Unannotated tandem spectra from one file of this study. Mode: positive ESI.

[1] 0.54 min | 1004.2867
peak_mz	relative abundance
441.2714	999
915.0658	802

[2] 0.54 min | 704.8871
peak_mz	relative abundance
415.2552	869
425.9919	999
441.2657	818

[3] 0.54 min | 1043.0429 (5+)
peak_mz	relative abundance
432.7238	580
4065.6682	999

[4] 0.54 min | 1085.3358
peak_mz	relative abundance
460.2373	886
514.3658	856
780.0382	996
920.2335	999
1074.6641	919

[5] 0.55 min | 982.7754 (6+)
peak_mz	relative abundance
1277.5465	726
1444.8575	668
2326.3899	820
4910.4766	674
4956.6562	619
5714.8491	999

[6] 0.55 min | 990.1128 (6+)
peak_mz	relative abundance
480.8126	617
1063.2899	641
1428.9503	616
1582.2015	686
1598.8027	727
2414.0298	766
2956.5159	681
4462.6650	999
4913.7168	743
5784.4741	876

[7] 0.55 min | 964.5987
peak_mz	relative abundance
435.7174	779
649.5130	999
930.5845	895

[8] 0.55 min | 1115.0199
peak_mz	relative abundance
521.5206	769
581.7789	870
591.4744	763
805.2932	999

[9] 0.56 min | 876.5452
peak_mz	relative abundance
403.8246	866
416.3885	944
489.5305	906
562.6904	992
567.9860	970
689.1555	818
712.9161	999

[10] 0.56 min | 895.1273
peak_mz	relative abundance
595.5256	999

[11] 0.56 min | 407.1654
peak_mz	relative abundance
61.9564	706
63.6620	763
65.2049	724
71.7097	803
77.3670	768
82.4130	819
83.2505	875
92.3720	766
96.8452	871
278.8813	999

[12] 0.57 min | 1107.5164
peak_mz	relative abundance
401.8078	777
592.4470	753
847.7114	999
870.5356	967

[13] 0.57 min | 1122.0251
peak_mz	relative abundance
660.5680	852
850.9935	999

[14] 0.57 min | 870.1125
peak_mz	relative abundance
475.6752	973
588.4842	946
665.6779	999
862.1837	991

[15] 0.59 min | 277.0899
peak_mz	relative abundance
80.9480	323
82.9450	308
90.9768	99
140.0684	823
182.8409	22
277.0894	999

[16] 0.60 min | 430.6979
peak_mz	relative abundance
90.9767	380
158.9642	661
226.9517	999

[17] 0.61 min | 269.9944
peak_mz	relative abundance
134.0190	999

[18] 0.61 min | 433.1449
peak_mz	relative abundance
90.9770	410
104.1071	242
158.9642	378
160.9690	223
221.0191	234
226.9521	510
228.9560	547
280.0926	999
374.0374	296
375.0402	906

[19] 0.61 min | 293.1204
peak_mz	relative abundance
118.0862	260
119.0900	135
140.0683	999
164.9300	39
175.1185	108
176.1222	62
177.0254	44
180.9043	36
186.9122	58
246.8682	121

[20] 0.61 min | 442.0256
peak_mz	relative abundance
374.0373	999
396.0196	23

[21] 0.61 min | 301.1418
peak_mz	relative abundance
96.9219	242
164.0289	28
164.9302	546
176.0657	22
180.9035	121
186.9120	999
204.9230	82
232.9184	20
254.8992	531
301.1408	484

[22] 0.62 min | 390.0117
peak_mz	relative abundance
77.8859	19
103.1133	20
164.9290	24
185.9596	22
188.1496	22
254.8998	159
264.0821	169
304.8953	21
344.8264	29
390.0112	999

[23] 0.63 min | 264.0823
peak_mz	relative abundance
112.8958	34
134.0190	211
146.9822	39
168.9635	51
190.0084	28
206.0554	192
216.0610	63
228.0373	89
246.0714	189
264.0820	999

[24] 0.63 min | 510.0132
peak_mz	relative abundance
374.0371	999
390.0114	61
396.0179	159

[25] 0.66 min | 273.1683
peak_mz	relative abundance
273.1674	999

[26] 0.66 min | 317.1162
peak_mz	relative abundance
62.9281	72
168.9639	82
180.9044	999
196.8783	822
202.8856	379
219.0848	79
221.1816	70
228.0376	288
244.1777	78
270.8741	299

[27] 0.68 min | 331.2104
peak_mz	relative abundance
98.9842	18
163.0709	10
197.9733	11
201.0305	12
202.0340	13
210.1860	14
219.0829	17
266.8683	10
313.0636	13
331.2094	999

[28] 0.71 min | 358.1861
peak_mz	relative abundance
175.1190	66
184.0736	999
358.1831	25

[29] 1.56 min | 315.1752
peak_mz	relative abundance
91.0543	112
117.0700	999
203.1278	28

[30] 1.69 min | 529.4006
peak_mz	relative abundance
184.0735	999

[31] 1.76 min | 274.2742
peak_mz	relative abundance
64.1347	10
64.2481	10
105.3777	11
112.4230	11
170.6028	13
274.2740	999

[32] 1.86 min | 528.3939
peak_mz	relative abundance
86.0967	31
104.1071	839
184.0735	999
264.7331	25
502.9633	30
510.3795	130
526.7332	27
528.3930	363

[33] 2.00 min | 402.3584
peak_mz	relative abundance
51.5385	21
62.1955	23
63.4318	23
63.9725	24
64.3163	22
94.3047	28
106.6550	25
283.2633	999
402.3571	586

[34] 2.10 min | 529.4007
peak_mz	relative abundance
53.5534	45
55.2078	40
58.5592	48
58.7122	46
80.7384	46
104.1072	970
105.5480	54
184.0738	999
529.3994	432

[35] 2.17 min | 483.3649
peak_mz	relative abundance
61.0766	29
75.0762	39
104.1070	999
105.1106	255
145.0748	33
184.0729	67
272.8914	35
366.8181	43
384.8316	268
483.3649	415

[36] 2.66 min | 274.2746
peak_mz	relative abundance
190.2711	13
274.2743	999

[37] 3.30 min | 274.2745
peak_mz	relative abundance
78.4768	10
91.3742	24
152.4005	10
153.9259	9
274.2741	999

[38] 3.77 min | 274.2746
peak_mz	relative abundance
98.4796	10
104.4514	10
116.5892	11
120.8974	10
218.9085	10
274.2743	999

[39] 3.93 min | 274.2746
peak_mz	relative abundance
51.9807	8
76.1430	10
112.5002	11
232.7224	10
240.2846	11
274.2742	999

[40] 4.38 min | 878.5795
peak_mz	relative abundance
249.7345	167
333.2008	165
360.7926	231
415.1750	999
471.2368	276
527.2983	793
543.0112	167
619.2985	191
731.4133	224
858.8398	172

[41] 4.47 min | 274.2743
peak_mz	relative abundance
57.0705	11
91.3747	22
124.2344	10
274.2741	999

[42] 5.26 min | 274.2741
peak_mz	relative abundance
74.3984	10
85.1018	10
235.5150	11
266.8204	9
274.2741	999

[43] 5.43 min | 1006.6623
peak_mz	relative abundance
377.1944	206
415.1749	532
487.2004	834
527.2964	221
543.2590	253
599.3214	493
635.2482	999
653.2610	833
691.3103	452
709.3174	208

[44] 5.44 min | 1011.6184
peak_mz	relative abundance
100.0586	28
118.0306	29
127.0530	25
155.1988	28
250.2236	27
889.7375	29
1011.6194	999

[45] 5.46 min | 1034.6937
peak_mz	relative abundance
143.8879	977
390.2209	842
467.8768	999
542.5318	943

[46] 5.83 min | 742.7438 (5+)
peak_mz	relative abundance
407.9889	78
488.9125	62
528.7770	552
546.7888	999
548.6453	65
644.7684	130
964.8259	78
996.0554	104
2037.7106	85

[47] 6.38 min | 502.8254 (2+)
peak_mz	relative abundance
88.1122	104
164.9300	230
266.8775	190
284.8887	562
306.8697	134
368.8266	183
386.8373	999
404.8481	757
795.2018	36
889.3183	35

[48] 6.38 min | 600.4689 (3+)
peak_mz	relative abundance
133.0857	246
164.9305	43
177.1120	90
284.8891	55
386.8379	279
404.8482	999
415.2546	409
600.4771	63
820.1406	61
983.5717	49

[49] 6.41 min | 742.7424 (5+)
peak_mz	relative abundance
528.7782	472
546.7890	999
555.1772	60
574.6548	76
626.7595	262
644.7691	292
754.3889	72
1013.5405	90
1058.2100	90
3635.3154	97

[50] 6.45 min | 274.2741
peak_mz	relative abundance
96.0034	8
123.9434	9
274.2741	999

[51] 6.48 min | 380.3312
peak_mz	relative abundance
89.0599	14
195.1233	25
241.7293	14
266.7034	14
353.3777	16
380.3313	999

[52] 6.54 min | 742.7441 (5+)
peak_mz	relative abundance
325.2355	67
378.9062	61
449.8359	77
510.7675	114
528.7797	558
546.7908	999
644.7682	132
1554.2336	86
1811.4314	85
3439.1545	109

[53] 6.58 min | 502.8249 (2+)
peak_mz	relative abundance
88.1120	160
164.9296	250
266.8788	158
284.8886	587
306.8695	167
368.8267	269
386.8369	999
404.8479	657
473.2348	39
605.3848	35

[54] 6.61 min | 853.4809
peak_mz	relative abundance
240.0165	90
286.9914	999
313.0773	92
325.7841	96
508.5734	96
605.2150	105
853.4797	493

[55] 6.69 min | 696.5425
peak_mz	relative abundance
97.0040	53
165.8200	63
262.2530	999
280.2618	65
310.9558	56
428.9853	71
481.4425	61
516.4770	277
628.4095	65

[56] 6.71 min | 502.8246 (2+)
peak_mz	relative abundance
88.1122	368
164.9303	291
183.0368	40
266.8782	176
284.8889	659
306.8695	158
368.8274	227
386.8371	999
404.8486	817
529.7789	41

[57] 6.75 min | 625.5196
peak_mz	relative abundance
67.0544	370
81.0700	383
97.1013	229
119.0861	208
200.0788	222
339.2901	428
382.0300	234
437.4012	224
456.7393	216
625.5148	999

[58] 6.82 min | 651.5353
peak_mz	relative abundance
68.0821	139
81.0700	159
91.0027	124
95.0856	348
467.3348	165
651.5308	999

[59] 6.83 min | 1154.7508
peak_mz	relative abundance
259.1678	204
415.1711	233
563.2238	242
579.2214	999
633.0537	204
635.2849	296
691.3445	628
745.2816	368
747.4026	301
801.3413	214

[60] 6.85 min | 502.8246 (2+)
peak_mz	relative abundance
88.1123	230
164.9297	202
266.8774	205
284.8893	556
306.8704	111
368.8251	217
386.8371	999
404.8475	759
443.3293	32
664.8981	34

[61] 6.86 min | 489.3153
peak_mz	relative abundance
53.9649	13
82.9217	17
391.8156	21
489.3156	999

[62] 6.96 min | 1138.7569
peak_mz	relative abundance
219.1746	66
563.2267	999
619.2925	408
675.3498	606
729.2924	432
731.4187	452
785.3558	73
787.4736	334
841.4122	65
843.5303	316

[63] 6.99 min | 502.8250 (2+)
peak_mz	relative abundance
88.1122	166
91.3740	99
164.9302	207
266.8786	180
284.8890	504
306.8713	116
368.8265	165
382.8673	36
386.8379	999
404.8472	715

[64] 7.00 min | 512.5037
peak_mz	relative abundance
89.0597	174
133.0858	341
177.1123	71
247.7790	36
256.2635	270
283.2625	197
327.2021	288
396.7935	144
449.1518	34
512.5042	999

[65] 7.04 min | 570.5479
peak_mz	relative abundance
71.0856	109
89.0597	100
95.0857	127
133.0866	111
170.0994	87
180.8156	89
358.7498	77
476.0955	80
550.3318	86
570.5492	999

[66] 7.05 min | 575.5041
peak_mz	relative abundance
81.0700	280
95.0856	253
108.0123	211
240.7709	194
268.1439	204
273.7176	216
303.3503	201
397.3225	250
575.5024	999

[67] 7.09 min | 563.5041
peak_mz	relative abundance
70.9908	136
97.1013	213
104.8535	155
124.8528	141
127.9167	136
152.8629	148
264.3130	166
297.2633	165
435.7562	169
563.5004	999

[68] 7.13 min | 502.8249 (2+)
peak_mz	relative abundance
88.1121	169
164.9297	188
266.8773	193
284.8890	483
306.8697	106
368.8264	192
386.8374	999
404.8478	704
531.2393	28
764.2283	30

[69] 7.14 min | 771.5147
peak_mz	relative abundance
120.9664	587
313.2734	721
339.2904	555
427.2016	154
433.2336	999
459.2486	779
529.7940	144
603.7512	147
689.2277	167
748.7231	153

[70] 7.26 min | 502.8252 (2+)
peak_mz	relative abundance
88.1120	179
94.4161	30
164.9300	246
266.8781	185
284.8889	559
306.8713	135
368.8268	173
386.8371	999
404.8474	767
715.4097	42

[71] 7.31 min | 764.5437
peak_mz	relative abundance
149.8065	22
184.0738	87
195.0031	999
570.5452	105
591.5283	21
592.5255	40
623.5001	24
671.2435	24
692.5357	24
764.5355	116

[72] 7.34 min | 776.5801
peak_mz	relative abundance
184.0735	999
776.5753	49

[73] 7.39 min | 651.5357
peak_mz	relative abundance
71.0857	133
79.0542	169
81.0699	199
93.0700	143
95.0856	213
109.1012	186
246.0374	141
302.1219	130
346.9729	138
651.5403	999

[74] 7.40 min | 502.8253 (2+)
peak_mz	relative abundance
88.1124	310
164.9300	281
266.8784	279
284.8884	643
306.8708	89
312.6816	49
368.8264	260
386.8374	999
388.2688	46
404.8481	868

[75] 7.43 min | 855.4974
peak_mz	relative abundance
104.1328	56
112.0299	57
235.8207	59
254.0538	60
281.0502	62
286.9904	999
479.3990	65
728.2553	72
741.6081	66
855.5007	609

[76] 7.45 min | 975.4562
peak_mz	relative abundance
108.0483	101
210.8800	116
214.9248	114
286.9907	783
546.1658	130
599.0540	117
855.4890	999

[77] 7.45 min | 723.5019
peak_mz	relative abundance
92.0362	155
184.0744	129
197.9768	141
327.0565	135
339.7593	145
541.5049	129
623.6520	160
723.5032	999

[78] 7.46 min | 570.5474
peak_mz	relative abundance
57.0619	96
71.0858	127
183.9584	115
188.0713	117
225.2193	114
275.0979	134
335.9174	143
570.5480	999

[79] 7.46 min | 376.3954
peak_mz	relative abundance
108.9371	80
135.1171	101
147.1164	102
161.1320	110
278.8716	92
289.0883	72
358.8421	114
376.3953	999

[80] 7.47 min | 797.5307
peak_mz	relative abundance
59.0495	256
184.0741	320
308.2661	284
459.2490	999
558.1142	285

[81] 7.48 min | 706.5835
peak_mz	relative abundance
86.0965	25
184.0735	999
185.0770	282
186.0779	221
187.0815	26

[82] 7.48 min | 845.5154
peak_mz	relative abundance
86.0965	146
146.9815	46
309.0669	37
433.0850	37
526.6829	41
542.4935	452
551.9884	38
629.7588	51
666.4838	999
725.5557	665

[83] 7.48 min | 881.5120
peak_mz	relative abundance
71.3013	38
100.4866	36
107.2775	51
134.4937	42
140.7411	43
188.7519	45
286.9908	999
847.6304	48
881.5118	478

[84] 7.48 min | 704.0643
peak_mz	relative abundance
86.0965	23
184.0735	999
185.0769	40

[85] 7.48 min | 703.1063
peak_mz	relative abundance
184.0734	999

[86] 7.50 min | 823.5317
peak_mz	relative abundance
102.9365	129
121.0574	115
128.1070	138
182.7975	126
542.4896	762
666.4885	999
683.0502	153
725.5513	747

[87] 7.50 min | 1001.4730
peak_mz	relative abundance
80.9256	58
220.0650	59
286.9903	514
304.9991	83
336.2901	59
341.2429	73
439.8896	60
472.7518	65
632.8983	76
881.5085	999

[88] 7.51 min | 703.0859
peak_mz	relative abundance
184.0735	999

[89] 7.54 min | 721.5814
peak_mz	relative abundance
184.0735	999
275.8647	21

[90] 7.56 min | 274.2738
peak_mz	relative abundance
274.2741	999

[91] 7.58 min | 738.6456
peak_mz	relative abundance
184.0736	999

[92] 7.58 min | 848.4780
peak_mz	relative abundance
86.0962	80
146.9820	288
168.8195	65
218.7889	63
447.0173	77
523.4687	84
545.4544	261
644.9047	87
669.4432	426
728.5239	999

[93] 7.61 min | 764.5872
peak_mz	relative abundance
60.3864	24
78.5750	24
85.1695	23
91.3666	79
128.0607	30
184.0736	999
202.4645	31
233.6337	28
706.5268	60

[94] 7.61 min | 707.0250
peak_mz	relative abundance
86.0965	21
184.0735	999
185.0770	44

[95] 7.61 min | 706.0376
peak_mz	relative abundance
184.0735	999

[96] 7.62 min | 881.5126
peak_mz	relative abundance
286.9907	719
603.5334	462
604.5405	999
881.5114	502

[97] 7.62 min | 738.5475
peak_mz	relative abundance
86.0965	22
184.0735	999
738.5455	21

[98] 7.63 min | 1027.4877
peak_mz	relative abundance
73.0795	69
85.8932	62
88.9382	74
127.1005	79
286.9922	779
300.0946	85
392.9306	83
543.1942	78
648.4197	87
907.5275	999

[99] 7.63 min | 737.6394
peak_mz	relative abundance
184.0735	999

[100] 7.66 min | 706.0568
peak_mz	relative abundance
184.0735	999

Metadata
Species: Homo sapiens
Mass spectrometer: Thermo Q Exactive Orbitrap
Sample: genotype: wild type control; material: prostate cancer cells; extract: butanol-methanol 1:1; strain: 22Rv1; condition: 22rv1_CTL; chromatography: Reversed phase; Acquity CSH C18 (100 x 2.1mm, 1.7um)
Data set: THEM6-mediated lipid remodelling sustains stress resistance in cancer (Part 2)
